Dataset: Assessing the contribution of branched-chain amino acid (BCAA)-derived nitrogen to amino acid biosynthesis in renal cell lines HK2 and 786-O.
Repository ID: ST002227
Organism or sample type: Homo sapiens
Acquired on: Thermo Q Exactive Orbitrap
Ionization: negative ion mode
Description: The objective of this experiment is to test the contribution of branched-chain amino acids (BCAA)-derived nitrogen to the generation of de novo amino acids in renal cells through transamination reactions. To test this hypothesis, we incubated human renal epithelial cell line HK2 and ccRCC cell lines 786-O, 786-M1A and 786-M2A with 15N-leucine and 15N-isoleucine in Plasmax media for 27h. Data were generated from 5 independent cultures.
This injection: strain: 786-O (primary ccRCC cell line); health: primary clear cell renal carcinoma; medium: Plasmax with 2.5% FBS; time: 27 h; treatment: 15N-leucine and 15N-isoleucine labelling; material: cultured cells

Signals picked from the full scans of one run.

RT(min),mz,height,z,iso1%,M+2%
0.99,114.901,5.4e4,-,-,-
1.03,96.977,1.7e5,-,-,-
1.03,156.943,8.9e4,-,-,-
1.05,107.934,3.5e5,-,-,-
1.05,76.970,1.8e5,-,-,-
1.05,198.864,7.4e4,-,-,-
1.07,85.029,3.0e5,-,-,-
1.07,174.961,4.6e4,-,-,-
1.09,94.993,5.7e4,-,-,-
1.14,160.849,7.4e4,-,-,-
1.16,129.092,5.7e5,-,-,-
1.16,207.829,9.6e4,-,-,-
1.20,212.834,2.5e5,-,-,-
1.20,214.832,2.5e5,-,-,-
1.20,205.832,2.3e5,-,-,-
1.20,224.762,7.4e4,-,-,-
1.26,310.901,6.7e4,-,-,-
1.29,80.917,1.4e5,-,-,-
1.29,249.781,8.1e4,-,-,-
1.29,251.779,5.3e4,-,-,-
1.29,247.783,4.8e4,-,-,-
1.31,116.928,7.4e5,-,-,-
1.31,170.996,4.3e5,-,-,-
1.31,196.866,3.2e5,-,-,-
1.31,78.919,1.2e5,-,-,-
1.33,273.127,9.7e4,-,-,-
1.35,121.029,6.9e5,-,-,-
1.35,465.303,1.7e5,1,26,-
1.35,411.089,7.3e4,-,-,-
1.35,743.488,5.6e4,1,75,-
1.37,421.226,6.6e5,1,23,-
1.37,745.502,2.2e5,-,-,-
1.37,353.200,1.8e5,1,20,-
1.37,489.277,1.6e5,1,26,-
1.37,732.481,1.2e5,-,-,-
1.37,719.486,8.6e4,-,-,-
1.37,661.438,7.4e4,-,-,-
1.37,441.252,6.4e4,-,-,-
1.37,666.059,6.4e4,-,-,-
1.37,279.161,6.4e4,-,-,-
1.37,337.205,6.0e4,-,-,-
1.37,381.231,5.9e4,-,-,-
1.37,534.261,5.2e4,-,-,-
1.39,311.168,7.1e5,1,19,-
1.39,325.184,5.3e5,1,20,-
1.39,433.139,3.1e5,1,29,-
1.39,740.523,2.8e5,1,48,-
1.39,339.199,2.2e5,1,19,-
1.39,397.225,1.1e5,-,-,-
1.39,341.269,6.6e4,-,-,-
1.39,434.236,6.5e4,-,-,-
1.39,727.442,5.7e4,-,-,-
1.39,417.145,5.2e4,-,-,-
1.39,390.268,5.1e4,-,-,-
1.42,281.248,6.6e5,1,20,-
1.42,297.152,3.0e5,1,17,-
1.42,671.416,2.9e5,1,42,-
1.42,726.544,1.9e5,1,45,-
1.42,269.248,1.8e5,1,21,-
1.42,354.246,1.3e5,1,30,-
1.42,356.262,1.1e5,-,-,-
1.42,449.134,1.0e5,-,-,-
1.42,329.233,8.8e4,-,-,-
1.42,285.206,8.7e4,-,-,-
1.42,327.232,7.2e4,-,-,-
1.42,251.148,7.1e4,-,-,-
1.42,303.232,7.1e4,-,-,-
1.42,309.279,5.9e4,-,-,-
1.42,737.533,5.4e4,-,-,-
1.42,734.511,5.2e4,-,-,-
1.42,291.199,5.1e4,-,-,-
1.44,277.144,5.2e5,1,16,-
1.44,209.085,5.0e5,-,-,-
1.44,313.078,3.9e5,1,20,13
1.44,269.131,3.8e5,1,16,-
1.44,714.507,3.8e5,1,46,-
1.44,720.496,2.9e5,1,41,-
1.44,599.358,2.8e5,1,36,-
1.44,114.936,2.7e5,-,-,-
1.44,687.411,2.0e5,1,35,-
1.44,241.217,1.9e5,-,-,-
1.44,328.231,1.9e5,-,-,-
1.44,297.243,1.8e5,-,-,-
1.44,257.175,1.4e5,-,-,-
1.44,299.258,1.3e5,-,-,-
1.44,509.287,1.3e5,1,29,-
1.44,271.227,1.3e5,-,-,-
1.44,253.217,1.0e5,-,-,-
1.44,345.228,1.0e5,-,-,-
1.44,301.201,8.1e4,-,-,-
1.44,536.504,7.6e4,-,-,-
1.44,312.075,7.2e4,-,-,-
1.44,337.053,6.8e4,-,-,-
1.44,391.154,5.8e4,-,-,-
1.44,279.126,5.3e4,-,-,-
1.44,736.491,5.2e4,-,-,-
1.44,225.795,5.1e4,-,-,-
1.44,358.241,4.9e4,-,-,-
1.44,225.222,4.8e4,-,-,-
1.44,635.479,4.7e4,-,-,-
1.44,357.265,4.6e4,-,-,-
1.46,251.095,6.6e5,-,-,-
1.46,227.201,5.9e5,1,17,-
1.46,716.523,5.5e5,1,45,12
1.46,277.180,4.3e5,1,19,-
1.46,700.528,3.3e5,1,37,-
1.46,673.480,2.9e5,1,43,12
1.46,291.079,2.5e5,-,-,-
1.46,699.495,2.3e5,1,46,-
1.46,671.464,1.7e5,1,49,-
1.46,738.506,1.6e5,1,49,-
1.46,379.154,1.5e5,-,-,-
1.46,645.449,1.5e5,1,49,-
1.46,141.923,1.5e5,-,-,-
1.46,688.492,1.4e5,1,40,-
1.46,653.405,1.4e5,1,44,-
1.46,420.145,1.3e5,-,-,-
1.46,284.222,1.1e5,-,-,-
1.46,728.523,1.0e5,1,51,-
1.46,730.538,9.9e4,-,-,-
1.46,223.798,9.7e4,-,-,-
1.46,698.512,8.8e4,-,-,-
1.46,669.400,8.7e4,1,45,-
1.46,330.171,8.6e4,-,-,-
1.46,269.212,7.9e4,-,-,-
1.46,685.395,7.6e4,1,53,-
1.46,697.480,6.6e4,-,-,-
1.46,195.138,6.5e4,-,-,-
1.46,341.188,5.6e4,-,-,-
1.46,672.497,5.2e4,-,-,-
1.46,702.508,5.0e4,-,-,-
1.46,389.138,4.8e4,-,-,-
1.46,712.492,4.7e4,-,-,-
1.48,199.170,4.6e5,1,12,-
1.48,132.867,4.5e5,-,-,-
1.48,134.865,2.7e5,-,-,-
1.48,349.144,2.7e5,1,30,-
1.48,309.171,2.5e5,1,17,-
1.48,402.134,1.5e5,1,27,-
1.48,239.129,1.3e5,-,-,-
1.48,136.863,1.2e5,-,-,-
1.48,363.160,1.0e5,-,-,-
1.48,447.063,7.9e4,-,-,-
1.48,313.238,7.3e4,-,-,-
1.48,236.105,6.4e4,-,-,-
1.48,371.065,6.2e4,-,-,-
1.48,315.253,6.1e4,-,-,-
1.48,418.129,5.8e4,-,-,-
1.48,295.154,4.9e4,-,-,-
1.50,269.139,7.1e5,1,14,-
1.50,125.900,5.8e5,-,-,-
1.50,365.139,4.3e5,1,22,-
1.50,357.149,2.1e5,1,27,-
1.50,244.137,1.9e5,-,-,-
1.50,116.934,1.4e5,-,-,-
1.50,372.159,1.4e5,1,34,-
1.50,374.139,1.3e5,-,-,-
1.50,295.133,1.2e5,-,-,-
1.50,524.298,1.1e5,-,-,-
1.50,558.319,8.3e4,-,-,-
1.50,378.166,7.7e4,-,-,-
1.50,258.153,7.3e4,-,-,-
1.50,728.557,7.3e4,-,-,-
1.50,285.134,7.1e4,-,-,-
1.50,298.071,6.5e4,-,-,-
1.50,255.123,6.2e4,-,-,-
1.50,257.139,5.8e4,-,-,-
1.53,528.272,8.4e5,1,30,-
1.53,554.288,3.7e5,1,32,-
1.53,223.028,2.6e5,-,-,-
1.53,291.042,1.9e5,-,-,-
1.53,556.304,1.7e5,1,30,-
1.53,530.289,1.3e5,-,-,-
1.53,526.258,1.2e5,-,-,-
1.53,599.320,1.2e5,-,-,-
1.53,209.154,1.1e5,-,-,-
1.53,240.058,1.0e5,-,-,-
1.53,616.471,1.0e5,-,-,-
1.53,373.044,1.0e5,-,-,-
1.53,597.304,9.2e4,-,-,-
1.53,207.138,9.0e4,-,-,-
1.53,324.290,7.7e4,-,-,-
1.53,373.143,7.0e4,-,-,-
1.53,283.118,5.8e4,-,-,-
1.53,273.134,5.7e4,-,-,-
1.53,413.217,5.6e4,-,-,-
1.53,219.140,4.8e4,-,-,-
1.53,314.103,4.8e4,-,-,-
1.53,478.257,4.8e4,-,-,-
1.53,421.241,4.7e4,-,-,-
1.55,552.272,7.1e5,1,27,-
1.55,411.238,6.9e5,1,26,-
1.55,427.233,3.7e5,1,25,-
1.55,506.288,3.4e5,1,25,-
1.55,253.144,3.1e5,-,-,-
1.55,431.219,3.0e5,1,25,29
1.55,735.529,2.1e5,1,56,-
1.55,443.228,2.1e5,-,-,-
1.55,528.308,1.9e5,1,38,-
1.55,429.079,1.8e5,1,34,-
